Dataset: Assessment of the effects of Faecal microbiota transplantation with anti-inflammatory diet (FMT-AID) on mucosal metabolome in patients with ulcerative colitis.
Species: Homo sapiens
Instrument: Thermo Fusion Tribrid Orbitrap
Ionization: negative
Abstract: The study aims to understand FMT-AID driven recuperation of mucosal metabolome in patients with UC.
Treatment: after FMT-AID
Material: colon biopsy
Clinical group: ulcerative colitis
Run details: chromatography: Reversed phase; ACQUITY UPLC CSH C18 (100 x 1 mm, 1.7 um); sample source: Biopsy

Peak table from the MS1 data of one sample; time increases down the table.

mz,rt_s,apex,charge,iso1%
540.266,590,1.8e4,-,-
348.219,592,1.4e5,-,-
580.236,592,1.1e5,-,-
241.181,592,9.6e4,-,-
303.225,592,9.5e4,1,26
351.182,592,9.2e4,-,-
303.243,592,8.5e4,-,-
311.186,592,8.1e4,-,-
480.290,592,5.4e4,-,-
303.219,592,4.8e4,-,-
616.286,592,3.7e4,-,-
490.167,592,3.5e4,-,-
399.222,592,3.3e4,-,-
193.992,592,2.7e4,-,-
448.157,592,2.6e4,-,-
401.164,592,2.5e4,-,-
257.140,592,1.7e4,-,-
157.051,592,1.6e4,-,-
179.056,592,1.5e4,-,-
164.072,592,1.4e4,-,-
257.176,594,2.3e5,-,-
319.228,594,1.9e5,1,20
607.475,594,1.5e5,1,39
439.209,594,1.3e5,1,25
464.303,594,9.6e4,-,-
451.164,594,7.9e4,1,26
339.210,594,5.7e4,-,-
717.439,594,5.4e4,1,47
488.316,594,5.4e4,-,-
314.078,594,5.3e4,-,-
349.239,594,4.4e4,-,-
433.192,594,3.9e4,-,-
389.069,594,3.8e4,-,-
629.457,594,3.4e4,-,-
304.226,594,3.4e4,-,-
259.243,594,3.3e4,-,-
75.808,594,3.3e4,-,-
432.162,594,3.0e4,-,-
75.809,594,2.6e4,-,-
417.214,594,2.4e4,-,-
179.071,594,2.3e4,-,-
690.397,594,2.2e4,-,-
388.211,594,2.1e4,-,-
245.176,594,1.7e4,-,-
510.254,594,1.3e4,-,-
303.223,596,1.2e5,1,20
144.103,596,7.9e4,-,-
343.213,596,5.5e4,-,-
359.223,596,5.0e4,-,-
173.469,596,3.7e4,-,-
343.228,596,3.5e4,-,-
323.169,596,3.1e4,-,-
303.250,596,2.9e4,-,-
315.218,596,2.4e4,-,-
422.133,596,1.9e4,-,-
472.247,596,1.8e4,-,-
544.378,596,1.6e4,-,-
301.203,596,1.6e4,-,-
75.009,596,1.6e4,-,-
598.310,596,1.4e4,-,-
255.233,597,1.7e5,-,-
444.334,597,1.5e5,-,-
840.747,597,1.5e5,1,57
241.145,597,7.3e4,-,-
485.255,597,4.4e4,-,-
267.144,597,1.5e4,-,-
361.239,599,2.1e5,1,22
201.150,599,1.2e5,-,-
334.091,599,1.2e5,-,-
666.463,599,3.8e4,-,-
238.072,599,3.4e4,-,-
282.099,599,3.2e4,-,-
253.181,599,2.1e4,-,-
307.155,599,2.1e4,-,-
265.181,599,2.0e4,-,-
540.368,599,2.0e4,-,-
130.051,599,1.2e4,-,-
193.035,599,1.2e4,-,-
345.169,601,2.0e5,-,-
379.157,601,1.9e5,1,17
339.167,601,1.3e5,-,-
293.162,601,1.2e5,-,-
281.249,601,8.7e4,-,-
470.350,601,8.6e4,-,-
278.083,601,5.8e4,-,-
566.348,601,4.5e4,-,-
520.378,601,2.3e4,-,-
297.207,601,2.0e4,-,-
324.201,603,9.8e4,-,-
453.334,603,5.2e4,-,-
427.164,603,4.0e4,-,-
347.221,603,2.8e4,-,-
383.177,603,1.9e4,-,-
199.098,603,1.8e4,-,-
209.067,603,1.8e4,-,-
825.550,603,1.7e4,-,-
347.184,604,2.1e5,-,-
239.165,604,1.5e5,-,-
491.277,604,1.4e5,-,-
255.197,604,1.3e5,-,-
